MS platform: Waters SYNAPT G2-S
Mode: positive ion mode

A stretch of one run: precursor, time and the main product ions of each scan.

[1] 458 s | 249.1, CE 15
60.3:60 61.2:57 62.4:61 64.7:100 77.4:87 79.9:60 87.6:69 92.8:57 117.2:60 165.7:59 165.9:69 190.9:66 204.1:77 210.6:94

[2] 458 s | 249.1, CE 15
84.1:100 89.1:34 123.0:32 131.0:42 166.0:27 187.0:32 189.0:25 219.1:23 242.1:17

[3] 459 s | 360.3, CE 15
78.9:50 82.3:39 129.8:30 179.5:35 189.5:36 200.7:32 268.3:35 268.3:46 269.4:57 277.1:31 286.6:40 294.6:39 307.0:32 360.3:100

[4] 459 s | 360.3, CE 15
91.1:57 114.9:21 125.9:11 205.6:16 206.0:12 243.1:11 269.3:30 281.1:12 297.6:15 299.1:12 313.0:43 347.7:15 357.1:11 360.3:100

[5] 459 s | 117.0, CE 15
51.5:34 52.3:37 60.2:52 63.5:27 63.8:100 65.4:34 67.7:38 77.2:43 83.4:26 83.8:33 93.8:53 98.8:30 99.1:45 105.8:41

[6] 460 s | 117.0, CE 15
61.3:53 68.0:50 69.4:100 82.3:97 96.5:89

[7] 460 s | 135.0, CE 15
54.0:77 56.1:83 56.3:49 59.6:64 67.0:47 70.2:76 70.9:63 71.2:43 93.1:76 105.5:54 116.7:61 121.9:69 130.1:53 130.9:100

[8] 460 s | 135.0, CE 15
52.6:64 54.2:52 55.0:97 70.1:100 86.0:45 88.5:45 115.2:94

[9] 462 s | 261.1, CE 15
50.8:73 74.3:59 76.3:54 85.0:48 97.7:44 111.0:45 118.0:47 120.0:66 125.0:45 131.1:86 138.9:100 172.4:61 188.0:69 212.9:51

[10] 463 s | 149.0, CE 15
62.5:100 63.9:38 67.0:49 69.1:43 73.3:66 77.0:52 83.8:35 96.8:30 105.3:35 111.0:45 116.2:85 126.0:49 138.8:37

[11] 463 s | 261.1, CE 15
93.6:60 104.9:62 107.0:86 123.0:98 127.1:65 127.5:100 138.9:43 141.0:65 157.0:54 166.1:65 207.0:54 221.2:41 247.2:92

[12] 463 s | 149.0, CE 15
61.5:69 65.0:100 95.1:96 127.9:50

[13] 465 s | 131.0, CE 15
91.0:55 120.1:100

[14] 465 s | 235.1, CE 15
99.1:47 142.5:42 149.0:44 157.0:76 163.0:38 175.5:60 176.1:44 177.0:71 192.0:44 196.0:100 199.1:36 203.2:42 206.1:47 235.1:58

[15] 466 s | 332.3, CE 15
91.1:38 113.0:7 117.0:8 123.0:16 138.9:30 157.0:10 159.0:11 165.0:16 189.0:6 191.0:14 219.0:18 240.3:37 261.1:20 332.3:100

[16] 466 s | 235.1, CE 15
79.1:56 106.9:45 115.0:55 126.1:30 131.1:39 138.9:78 141.0:52 157.0:100 159.0:64 166.9:41 177.0:53 193.1:30 219.0:31 235.1:59

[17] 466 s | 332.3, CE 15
91.1:50 123.0:24 138.9:68 157.0:15 177.0:14 191.0:12 201.0:12 219.0:20 219.0:10 240.3:81 240.3:18 241.3:14 261.1:35 332.3:100

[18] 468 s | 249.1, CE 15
51.7:49 53.9:48 59.9:57 64.3:48 69.8:100 81.0:53 106.1:48 110.9:63 120.1:47 135.3:68 158.5:68 205.5:67 208.1:48 233.2:46

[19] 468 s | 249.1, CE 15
117.0:28 131.0:28 135.0:60 163.0:57 177.7:34 194.1:88 195.1:31 197.7:28 203.7:26 208.1:29 210.4:100 214.2:46 235.1:44 249.1:51

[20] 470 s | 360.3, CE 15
56.0:61 65.0:71 70.1:50 71.6:74 91.1:53 148.6:54 268.3:100 269.3:72 310.7:71 314.6:61 317.6:51 329.6:57 360.2:63 360.3:89

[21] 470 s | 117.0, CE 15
89.4:100

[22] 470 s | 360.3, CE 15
59.6:22 91.1:38 136.3:13 157.0:15 167.0:14 199.0:19 213.0:13 220.0:17 233.0:22 258.2:18 268.3:100 279.1:17 334.4:18 360.4:76

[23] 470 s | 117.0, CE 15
73.1:100

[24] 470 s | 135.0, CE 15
56.2:100 60.4:36 70.3:27 71.5:30 71.5:51 71.9:28 81.2:42 96.1:43 107.5:45 110.0:37 111.9:22 113.4:23 129.8:49 134.8:20

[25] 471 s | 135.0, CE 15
81.9:100 100.1:28 102.3:46 131.6:19 135.0:51

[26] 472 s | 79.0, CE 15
53.8:61 54.4:98 54.4:44 58.5:53 62.4:55 64.8:61 67.5:100 70.6:44 72.0:50 72.9:91 74.7:46 74.8:93 75.3:44 76.3:52

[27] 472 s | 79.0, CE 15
73.6:100

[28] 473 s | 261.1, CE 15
59.2:93 63.3:53 64.8:55 66.7:53 72.4:53 98.1:82 110.7:55 115.8:53 119.6:100 142.2:60 171.1:65 189.7:52 205.8:66 221.2:84

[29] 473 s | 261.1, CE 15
55.1:17 58.9:100 79.0:23 85.5:15 97.1:20 113.1:29 133.0:16 149.1:15 157.0:33 163.0:22 165.0:15 168.6:56 207.2:26 246.5:42

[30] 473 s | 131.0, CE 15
55.3:52 57.8:42 60.0:100 60.1:62 61.5:69 62.0:41 63.5:40 75.5:57 77.4:44 80.1:46 84.5:52 87.4:64 92.7:49 116.5:40

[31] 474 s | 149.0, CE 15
88.1:100 136.3:43 138.8:34

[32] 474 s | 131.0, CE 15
61.0:39 65.4:29 101.0:100

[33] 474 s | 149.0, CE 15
77.0:100 91.1:56 131.0:76 133.7:64 135.1:88 149.0:96

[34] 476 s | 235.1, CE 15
58.0:45 89.8:34 104.5:51 123.0:69 123.1:50 130.1:55 132.0:36 138.9:97 152.1:100 158.0:33 159.5:33 161.0:43 183.0:69 235.1:72

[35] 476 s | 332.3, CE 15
91.1:14 123.0:24 138.9:23 141.0:12 159.0:21 163.0:12 191.0:11 201.0:10 203.0:9 219.0:23 240.3:65 241.3:18 261.1:16 332.3:100

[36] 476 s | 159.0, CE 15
65.0:16 71.1:16 79.0:55 87.0:20 103.0:43 104.7:27 104.8:13 114.7:18 115.0:36 117.0:100 117.1:19 129.0:34 141.0:18 159.0:18

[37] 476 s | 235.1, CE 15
83.5:22 131.1:13 138.9:100 139.9:12 152.1:10 154.1:19 165.0:17 165.0:19 209.7:17 235.1:51

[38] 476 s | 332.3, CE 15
91.1:27 123.0:13 138.9:77 147.0:15 157.0:18 159.0:15 163.0:11 165.0:12 201.0:13 219.0:10 240.3:51 240.3:14 261.1:19 332.3:100

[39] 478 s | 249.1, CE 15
70.4:79 93.4:75 115.7:77 137.0:63 142.2:71 145.3:67 149.2:73 157.3:92 188.5:87 189.4:67 207.5:100 217.3:81 239.6:94 247.2:85

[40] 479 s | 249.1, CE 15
95.9:48 120.1:46 129.1:39 132.2:46 141.0:100 163.1:41 176.1:91 179.2:78 184.6:50 192.3:63 200.6:43 223.1:61 233.3:43 235.3:48

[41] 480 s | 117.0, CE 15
53.5:39 55.3:28 62.0:100 67.4:55 70.3:58 72.2:30 72.3:33 74.8:30 78.5:32 86.1:29 87.5:33 96.4:25 107.7:46 116.9:26

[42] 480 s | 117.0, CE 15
57.0:74 78.4:100 94.8:56

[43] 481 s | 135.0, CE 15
51.5:54 53.8:46 59.0:44 73.2:47 88.7:100 98.7:92 102.4:57 107.0:48 109.6:46 110.3:87 112.6:46 121.5:52 129.6:68 130.2:56

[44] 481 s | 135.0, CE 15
78.2:100 87.1:83 97.5:55 107.1:81 112.5:45 130.3:74

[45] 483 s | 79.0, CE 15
51.0:42 51.2:42 53.1:60 58.8:29 59.1:83 61.7:30 62.6:56 67.7:32 69.1:29 69.5:34 70.1:100 71.8:40 78.6:33 79.2:57

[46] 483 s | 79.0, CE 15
54.5:100

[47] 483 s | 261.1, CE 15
54.1:50 60.0:38 93.5:41 107.0:45 121.6:35 132.8:33 151.1:35 152.8:33 154.8:45 158.9:47 186.1:39 207.3:100 235.1:54 248.6:45

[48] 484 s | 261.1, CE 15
69.0:100 95.8:31 102.3:33 108.0:22 142.0:25 147.0:47 163.0:22 175.4:35 189.7:34 193.0:29 197.1:33 213.4:67 219.0:30 230.2:29

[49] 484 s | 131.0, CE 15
57.2:50 58.7:57 62.3:86 68.1:41 68.2:100 74.3:59 77.4:43 80.6:38 81.4:38 83.5:50 85.7:72 92.8:60 104.2:55 112.9:48

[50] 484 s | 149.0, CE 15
61.0:33 100.5:31 132.1:100

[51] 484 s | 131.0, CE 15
79.0:46 91.3:27 123.7:33 130.9:100

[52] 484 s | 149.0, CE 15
73.4:46 78.8:25 113.0:100 121.5:48 136.7:49 149.0:33

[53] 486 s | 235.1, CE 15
50.4:42 80.0:100 91.9:67 104.9:55 111.8:27 140.9:24 142.0:33 146.0:29 146.2:33 154.3:33 155.7:47 166.8:36 175.7:32 235.0:55

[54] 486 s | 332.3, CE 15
71.1:10 91.1:14 123.0:17 138.9:42 141.0:10 157.0:15 163.0:8 165.0:14 191.0:9 219.0:23 240.3:37 241.3:15 261.0:15 332.3:100

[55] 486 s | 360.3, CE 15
69.6:27 91.1:40 125.1:28 151.1:19 182.0:19 219.0:21 247.0:24 261.1:23 268.3:41 268.3:28 298.5:27 343.3:17 360.3:100 360.4:81

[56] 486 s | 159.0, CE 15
50.4:41 61.0:60 64.0:33 71.1:93 77.0:93 85.0:95 87.0:100 112.3:35 113.0:74 113.0:37 117.0:35 131.9:77 148.4:74 159.0:47

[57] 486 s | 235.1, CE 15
68.8:26 85.0:47 88.0:40 138.9:25 138.9:52 139.8:35 139.9:46 159.1:21 167.0:22 168.9:24 179.1:25 202.0:30 235.1:100 235.1:34

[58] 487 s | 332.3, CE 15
91.1:42 123.0:10 138.9:43 141.0:9 157.0:15 159.0:11 165.0:17 191.0:13 217.0:10 219.0:29 240.3:55 261.1:36 262.1:11 332.3:100

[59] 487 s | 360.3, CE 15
63.9:25 91.1:44 125.0:30 138.9:25 167.0:36 178.9:23 207.0:40 217.0:35 221.0:81 230.9:24 268.3:100 269.3:33 360.3:34 360.4:43

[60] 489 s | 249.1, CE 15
50.0:57 52.5:100 88.4:61 115.1:58 124.8:57 139.0:69 152.4:55 154.7:61 165.1:61 172.0:60 193.0:63 239.1:94 243.0:58 249.1:79
